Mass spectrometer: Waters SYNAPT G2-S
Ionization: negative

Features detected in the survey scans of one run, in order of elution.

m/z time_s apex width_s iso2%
459.306 1078 3.1e2 67 -
117.930 1078 3.0e2 47 -
187.049 1078 2.8e2 23 -
369.162 1078 2.5e2 29 -
640.408 1081 3.4e2 166 -
544.285 1081 3.4e2 32 -
251.131 1081 3.0e2 99 -
131.002 1081 2.8e2 69 -
756.614 1081 2.7e2 43 -
98.951 1081 2.6e2 29 -
281.140 1081 2.2e2 21 -
636.786 1084 3.5e2 35 -
604.835 1084 2.6e2 37 -
185.088 1084 2.5e2 44 -
228.164 1087 3.3e2 124 -
199.103 1087 3.2e2 47 -
382.166 1087 3.1e2 52 -
298.242 1087 2.8e2 87 -
499.341 1090 3.2e2 29 -
336.221 1090 3.1e2 72 -
865.521 1090 2.5e2 87 -
320.999 1090 2.3e2 35 -
641.334 1093 3.5e2 75 -
505.121 1093 3.4e2 125 -
301.162 1093 3.4e2 76 -
474.264 1093 3.2e2 128 -
238.075 1093 3.0e2 44 -
477.303 1093 3.0e2 125 -
171.074 1093 2.8e2 29 -
278.143 1093 2.8e2 131 -
599.345 1093 2.6e2 26 -
187.140 1093 2.5e2 34 -
411.333 1096 3.1e2 41 -
411.369 1096 2.9e2 32 -
243.954 1096 2.6e2 44 -
536.854 1096 2.5e2 29 -
461.139 1096 2.4e2 21 -
362.188 1096 2.3e2 35 -
196.972 1096 2.2e2 26 -
293.138 1100 3.4e2 151 -
265.180 1100 3.4e2 108 -
568.806 1100 3.4e2 130 -
723.526 1100 3.1e2 90 -
485.254 1100 3.0e2 43 -
444.873 1100 2.8e2 26 -
772.430 1100 2.4e2 32 -
655.380 1100 2.3e2 23 -
247.172 1100 2.3e2 52 -
299.146 1104 3.1e2 38 -
355.276 1104 2.6e2 38 -
294.133 1104 2.6e2 70 -
714.793 1104 2.2e2 29 -
754.601 1104 2.2e2 29 -
224.133 1107 3.1e2 84 -
533.261 1107 2.9e2 37 -
398.218 1107 2.9e2 35 -
234.155 1107 2.7e2 47 -
519.343 1107 2.5e2 73 -
331.185 1107 2.4e2 32 -
429.270 1107 2.2e2 20 -
119.958 1110 3.5e2 64 -
201.119 1110 3.0e2 75 -
569.268 1110 2.9e2 101 -
475.136 1110 2.6e2 41 -
471.310 1110 2.5e2 23 -
214.149 1110 2.4e2 41 -
323.217 1110 2.1e2 26 -
792.432 1113 3.5e2 52 -
425.347 1113 3.5e2 131 -
243.181 1113 3.2e2 125 -
729.624 1113 3.2e2 49 -
132.878 1113 2.7e2 15 -
598.467 1113 2.5e2 49 -
308.151 1113 2.4e2 55 -
369.164 1113 2.1e2 26 -
585.331 1116 3.3e2 67 -
987.709 1116 3.2e2 44 -
445.128 1116 3.0e2 90 -
738.607 1116 3.0e2 79 -
365.225 1116 2.8e2 41 -
529.398 1116 2.6e2 79 -
296.948 1116 2.5e2 35 -
181.059 1116 2.3e2 26 -
463.288 1119 3.5e2 78 -
215.042 1119 3.3e2 186 -
287.184 1119 3.0e2 102 -
166.041 1119 2.9e2 49 -
152.044 1119 2.9e2 69 -
275.165 1119 2.6e2 69 -
338.201 1119 2.4e2 41 -
221.134 1119 2.0e2 34 -
183.015 1119 2.0e2 40 -
432.847 1122 3.5e2 139 -
352.277 1122 3.3e2 133 -
290.139 1122 3.0e2 104 -
145.059 1122 2.8e2 47 -
319.223 1122 2.8e2 64 -
287.221 1122 2.8e2 26 -
571.313 1125 3.1e2 49 -
616.313 1125 3.1e2 41 -
